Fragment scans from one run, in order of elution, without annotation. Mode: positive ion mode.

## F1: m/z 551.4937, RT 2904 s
95.0846   44; 97.1002   14; 109.1000   31; 111.1157   5; 123.1155   19; 125.1312   4; 137.1309   9; 151.1463   3; 165.1619   3; 221.2237   5; 239.2340   24; 383.1371   1; 439.1954   3; 526.5283   1; 551.4960   100

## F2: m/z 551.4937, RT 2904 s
123.1307   10; 125.0780   2; 137.0814   9; 151.1535   6; 165.1731   5; 211.1322   3; 221.1808   12; 239.1758   100; 267.2448   3; 297.3283   2; 444.2525   2; 469.4050   2; 493.3698   3; 495.3087   17; 533.3611   8; 534.1787   3

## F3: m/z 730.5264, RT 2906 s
183.9466   100; 219.8631   5; 290.2429   4; 398.3539   4; 439.2372   6; 446.4015   4; 494.2391   6; 499.4547   4; 512.2753   4; 547.5757   11; 553.3773   11; 576.1163   5; 577.8011   4; 601.3372   5; 640.3813   4; 642.4747   5; 670.2546   6; 672.6656   10; 687.4312   11; 694.4202   4; 706.1917   9; 712.3512   16

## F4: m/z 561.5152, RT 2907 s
113.1350   12; 126.9789   13; 130.9869   9; 137.1072   17; 149.0907   18; 155.1347   9; 169.0394   33; 281.2941   100; 311.2538   10; 319.2553   33; 321.3096   54; 447.4024   17; 475.2791   12; 487.4536   10; 501.0054   14; 502.0857   12; 503.4397   18; 505.5337   24; 515.5707   14; 526.4731   15; 543.6552   91; 544.5464   20

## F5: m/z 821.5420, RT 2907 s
96.0686   3; 104.0805   3; 184.0709   100; 185.0739   12; 226.7678   4; 331.0314   3; 339.2860   11; 340.2880   8; 364.1226   5; 404.8290   4; 416.9731   4; 423.2144   4; 716.6414   4; 769.4384   4

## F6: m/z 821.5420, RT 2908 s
277.2757   28; 360.9346   30; 386.2497   27; 433.0642   25; 455.9165   32; 461.2338   45; 567.2109   36; 638.3937   31; 641.6055   32; 648.6265   30; 679.4696   41; 684.3671   33; 685.6595   100; 711.1671   32; 722.0210   65; 724.6622   31; 746.6884   50; 754.7311   26; 775.4956   33; 778.6458   41; 783.3131   26; 803.5193   91

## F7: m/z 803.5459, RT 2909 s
168.1013   9; 183.9980   100; 192.8575   12; 241.0152   16; 341.2964   12; 368.3522   10; 453.1490   10; 494.3389   13; 495.4198   15; 522.7061   11; 540.8353   9; 589.4528   9; 641.4015   12; 665.9655   10; 737.0774   9; 739.3817   12; 744.4042   13; 767.0286   17; 772.8516   13; 782.4432   10; 786.6471   45; 787.6086   31

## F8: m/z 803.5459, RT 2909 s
183.9603   68; 207.0269   16; 244.8710   20; 276.0543   14; 309.1680   39; 382.3477   17; 421.8363   17; 433.3543   13; 473.1819   28; 500.7532   30; 533.4011   40; 601.3644   16; 641.2197   15; 644.1013   32; 662.5408   45; 672.1119   13; 682.6013   15; 697.1626   13; 744.5331   53; 770.6000   34; 772.4637   30; 785.6294   100

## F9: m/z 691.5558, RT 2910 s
184.0709   100; 185.0744   26; 186.0751   11

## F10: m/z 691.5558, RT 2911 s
184.0804   100; 234.1186   60; 239.1470   21; 248.2805   55; 254.1736   31; 265.1415   27; 318.6985   29; 375.2476   30; 383.9539   42; 392.2324   64; 521.5857   23; 532.9257   29; 537.5069   26; 553.5647   24; 557.8033   24; 565.4073   46; 583.4313   20; 584.2734   77; 591.3870   23; 593.9263   30; 602.6076   19; 673.3769   27

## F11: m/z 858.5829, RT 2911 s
184.0562   100; 185.1180   9; 283.0276   21; 406.2777   14; 490.4947   9; 521.4427   10; 576.5894   11; 598.4868   19; 601.5437   14; 651.6085   13; 673.5802   15; 684.4451   13; 757.7900   35; 760.7809   17; 788.2445   9; 798.6935   24; 799.7355   35; 802.6683   13; 823.5508   9; 840.7192   61; 841.8020   15; 849.2915   26

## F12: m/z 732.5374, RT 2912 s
183.9876   100; 185.0422   25; 242.1790   7; 309.2763   6; 325.2241   15; 326.1664   6; 429.4772   6; 495.3679   8; 524.2178   5; 533.4598   4; 534.4608   17; 587.6664   7; 609.3936   6; 610.4477   32; 613.6205   5; 644.5476   4; 654.6617   6; 671.5585   8; 673.5458   9; 684.3563   10; 715.7853   12; 728.1433   4

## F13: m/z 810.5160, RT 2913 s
184.0325   56; 199.1572   6; 269.2258   4; 366.8509   4; 471.4677   5; 514.5275   4; 551.6128   6; 603.7218   4; 625.0426   10; 625.6729   90; 627.6737   5; 643.6302   4; 669.5409   5; 709.3511   4; 712.7474   23; 723.6549   6; 737.5157   5; 749.6613   10; 751.4973   45; 777.1901   3; 792.6359   100; 793.6250   19

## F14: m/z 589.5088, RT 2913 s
91.0533   6; 93.0688   26; 95.0844   100; 97.1001   28; 105.0689   4; 107.0842   16; 109.0999   54; 111.0794   4; 111.1154   6; 119.0841   5; 121.0999   34; 123.1153   24; 125.0952   4; 133.0994   9; 135.1150   27; 137.1308   12; 149.1304   13; 151.1462   4; 161.1298   6; 163.1458   6; 175.1465   4; 589.5077   6

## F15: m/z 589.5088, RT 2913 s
135.1393   24; 137.1142   17; 149.1552   18; 163.2066   27; 175.1812   20; 177.0830   18; 233.1949   19; 237.1669   17; 247.2131   22; 251.2582   53; 253.2859   61; 263.3008   77; 265.2454   83; 313.3781   25; 319.2508   100; 321.3026   38; 327.3742   21; 339.2371   85; 515.5830   64; 529.4434   40; 533.4888   27; 571.3693   54

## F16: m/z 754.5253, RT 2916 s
184.0342   100; 295.2094   17; 385.0582   19; 404.6668   17; 460.9774   18; 523.2260   13; 570.4166   56; 571.0255   16; 573.0388   18; 574.7303   12; 583.6901   15; 585.5805   15; 593.5549   16; 644.0551   12; 657.4675   37; 693.3719   13; 694.5900   100; 695.4814   51; 696.4010   18; 722.3182   19; 725.5009   15; 736.5316   58

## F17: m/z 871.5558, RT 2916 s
97.9923   13; 110.8807   9; 152.1381   13; 184.0713   47; 225.2167   10; 272.1122   10; 283.0154   100; 292.9251   11; 342.2865   11; 344.8466   11; 367.3158   12; 377.7561   10; 451.0186   11; 473.9600   10; 589.4996   12; 603.0602   10; 611.5338   26; 627.9192   11

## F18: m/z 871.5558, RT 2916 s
184.0090   3; 282.9395   28; 363.2742   3; 377.3267   3; 385.3462   3; 487.2700   7; 505.4966   12; 589.5098   7; 610.3008   6; 611.5662   100; 612.3751   6; 627.5120   5; 686.6173   3; 692.1476   3; 708.4680   4; 789.6547   3; 791.2123   3; 812.5269   4; 813.7649   8; 839.7639   3; 853.7130   12; 854.5560   5

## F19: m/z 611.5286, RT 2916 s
91.0532   10; 93.0688   10; 95.0845   27; 97.1001   100; 105.0687   10; 107.0842   11; 109.0998   17; 111.1155   42; 119.0842   10; 121.0996   14; 123.1139   5; 125.1302   10; 131.0841   5; 133.0988   8; 135.1150   7; 149.1308   7; 184.0717   5; 221.0817   8; 285.0048   6; 287.2320   5; 355.0671   12; 356.0663   18

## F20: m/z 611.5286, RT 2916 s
129.1501   12; 151.1175   13; 163.1535   28; 185.1743   14; 187.0916   11; 189.0582   23; 191.1947   12; 203.1715   15; 213.1281   12; 225.1631   17; 227.2350   17; 251.1048   10; 269.1671   100; 271.2189   14; 281.2897   41; 287.2408   17; 289.3060   17; 343.3022   29; 371.2599   9; 421.4803   10; 472.3647   13; 527.6671   12

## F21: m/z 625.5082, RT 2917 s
91.0531   20; 93.0689   12; 95.0845   34; 97.1000   8; 105.0686   15; 107.0837   11; 109.0998   19; 119.0842   21; 121.0998   20; 123.1154   9; 131.0837   11; 133.0993   16; 135.1153   18; 149.1302   10; 157.0991   7; 203.1767   20; 247.2384   8; 265.2484   17; 339.2848   100; 341.2997   15; 360.9669   9; 625.5106   79

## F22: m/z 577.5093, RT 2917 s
93.0688   14; 95.0845   100; 97.1001   38; 99.0793   2; 107.0844   11; 109.1000   60; 111.0794   2; 111.1157   12; 113.0950   3; 121.0998   28; 123.1155   25; 135.1152   23; 137.1308   8; 149.1308   11; 151.1462   6; 163.1463   5; 165.1619   4; 239.2329   5; 247.2389   3; 265.2489   8; 577.5104   12

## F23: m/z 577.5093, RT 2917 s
123.1575   8; 135.1058   4; 137.1225   4; 149.1098   8; 151.1632   6; 163.0162   4; 165.1600   5; 239.0327   48; 245.2563   3; 247.2641   14; 264.2697   3; 265.2094   100; 266.1277   7; 279.1729   3; 293.2002   3; 303.3598   4; 321.2371   47; 500.6958   5; 503.5295   24; 504.5609   4; 516.7667   3; 559.5468   4

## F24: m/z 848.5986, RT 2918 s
184.0690   9; 221.9466   10; 223.0496   13; 224.0943   8; 351.3224   7; 505.4295   6; 506.5368   17; 582.0697   7; 624.3407   8; 635.3874   8; 649.5343   12; 663.6504   39; 699.4960   6; 700.4033   6; 718.6294   11; 731.5580   12; 761.3483   11; 788.4695   6; 789.7183   10; 790.6469   9; 830.6626   100; 831.7467   10

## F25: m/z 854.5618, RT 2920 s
184.0897   52; 227.2030   23; 255.1180   31; 358.9178   18; 369.2319   15; 469.1760   13; 478.3329   12; 516.5956   14; 549.6305   10; 566.0973   11; 634.6096   14; 649.6410   11; 767.5781   47; 779.1448   10; 794.5349   37; 795.6951   54; 796.6613   9; 811.5656   16; 818.4860   21; 836.1802   25; 836.8112   88; 837.5795   100

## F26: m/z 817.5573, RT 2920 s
184.0543   6; 249.0293   7; 435.9752   8; 478.4382   15; 496.3672   10; 516.2754   11; 530.4381   7; 535.6647   12; 557.5759   9; 575.5220   6; 632.4261   9; 657.5833   8; 663.6674   6; 735.4052   9; 749.4570   8; 757.3724   8; 758.5588   28; 760.0425   18; 767.6094   6; 799.6453   100; 800.7289   23; 804.0208   5

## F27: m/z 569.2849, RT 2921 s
345.0400   2; 401.1018   24; 457.1636   100; 513.2254   11

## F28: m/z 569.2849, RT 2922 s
457.2266   15; 512.3820   2; 513.2972   100; 514.0294   4; 514.7082   2; 540.5113   2; 550.4980   3; 551.4515   5

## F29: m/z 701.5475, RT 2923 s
184.0306   100; 683.6289   13

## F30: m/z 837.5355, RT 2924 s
184.1284   8; 282.1239   8; 444.4478   5; 470.3676   6; 485.1838   8; 497.5815   5; 505.0503   7; 533.4772   9; 602.2941   5; 634.3856   7; 651.7396   14; 652.7059   51; 738.0688   11; 743.4600   9; 752.6312   12; 763.5979   18; 774.6812   5; 777.2745   8; 778.7178   41; 780.1509   9; 802.4783   10; 819.7220   100

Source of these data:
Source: Homo sapiens
Instrument: LTQ Orbitrap Velos
Preparation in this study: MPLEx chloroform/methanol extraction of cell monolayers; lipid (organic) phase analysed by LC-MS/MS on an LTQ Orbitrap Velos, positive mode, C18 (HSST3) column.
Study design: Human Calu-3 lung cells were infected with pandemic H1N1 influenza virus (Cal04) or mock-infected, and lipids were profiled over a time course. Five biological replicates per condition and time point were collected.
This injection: material: cultured lung cells, lipid extract; time: 24 h; extract: MPLEx chloroform/methanol, organic phase (lipids); treatment: mock infection; method: lipidomics LC-MS/MS, positive mode, C18 column, LTQ Orbitrap Velos; strain: Calu-3
Study: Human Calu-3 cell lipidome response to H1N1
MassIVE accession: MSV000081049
